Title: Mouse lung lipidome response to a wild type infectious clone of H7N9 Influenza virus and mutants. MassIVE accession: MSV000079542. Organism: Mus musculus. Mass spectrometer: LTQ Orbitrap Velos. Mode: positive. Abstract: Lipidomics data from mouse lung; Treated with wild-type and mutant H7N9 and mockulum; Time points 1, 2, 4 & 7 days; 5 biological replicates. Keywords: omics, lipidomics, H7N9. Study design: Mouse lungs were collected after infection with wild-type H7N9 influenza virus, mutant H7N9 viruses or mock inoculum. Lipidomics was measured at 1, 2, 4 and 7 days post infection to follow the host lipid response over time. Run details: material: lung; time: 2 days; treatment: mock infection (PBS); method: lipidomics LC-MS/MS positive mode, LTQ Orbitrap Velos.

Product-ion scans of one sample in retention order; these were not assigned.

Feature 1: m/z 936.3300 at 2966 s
(283.089,25) (287.096,17) (466.356,18) (502.698,21) (593.698,19) (631.759,28) (635.732,26) (639.346,31) (650.442,26) (672.558,16) (676.553,100) (726.656,26) (770.710,34) (790.540,18) (818.535,17) (835.800,26) (851.513,62) (860.510,22) (862.921,37) (877.768,44) (878.716,56) (886.804,16) (893.682,31) (901.972,17) (906.286,22) (908.899,23) (918.233,28) (919.404,57)

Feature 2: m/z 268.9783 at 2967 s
(123.073,5) (139.080,4) (223.220,7) (233.249,25) (251.137,100)

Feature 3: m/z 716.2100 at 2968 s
(184.063,10) (267.004,7) (268.025,4) (268.971,4) (280.982,9) (355.032,74) (356.054,55) (357.004,100) (371.069,74) (372.057,44) (373.040,96) (374.140,5) (375.076,8) (429.079,23) (430.123,5) (431.110,18) (445.145,11) (446.193,5) (447.062,7) (533.423,4) (575.519,15) (653.236,6) (657.517,5) (667.304,7) (681.299,6) (698.552,11)

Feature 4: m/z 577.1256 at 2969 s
(221.023,80) (237.213,5) (239.143,12) (265.200,33) (281.010,50) (313.279,5) (321.340,6) (341.139,9) (355.057,100) (385.301,5) (415.065,57) (489.113,40) (503.481,11) (517.404,4) (519.428,4) (541.549,5) (558.709,13) (559.483,42) (560.456,9) (568.956,4)

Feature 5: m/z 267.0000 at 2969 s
(250.968,2) (251.976,1) (267.000,100)

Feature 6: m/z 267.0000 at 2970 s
(98.989,4) (121.110,5) (123.136,8) (127.158,5) (183.119,4) (207.160,6) (208.262,7) (209.187,11) (211.095,19) (221.179,9) (224.162,5) (225.169,7) (231.208,14) (239.158,20) (248.104,14) (249.123,100) (250.080,11) (250.931,29) (256.023,4)

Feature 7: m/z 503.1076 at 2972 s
(147.066,7) (149.045,100) (167.056,24) (221.084,20) (239.095,10) (281.052,60) (299.062,75) (326.966,13) (341.018,15) (344.977,42) (359.029,20) (415.037,39)

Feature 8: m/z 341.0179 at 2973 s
(324.988,37) (341.018,100)

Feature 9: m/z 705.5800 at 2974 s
(184.074,100) (185.077,25) (186.078,11)

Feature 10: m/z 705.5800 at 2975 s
(184.014,100) (185.019,33) (186.015,15) (687.627,16)

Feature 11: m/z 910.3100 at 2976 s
(282.966,29) (627.679,9) (649.533,100) (650.523,59) (667.638,5) (875.284,5)

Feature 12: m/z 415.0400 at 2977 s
(327.002,100) (379.320,5) (396.417,12) (397.328,17)
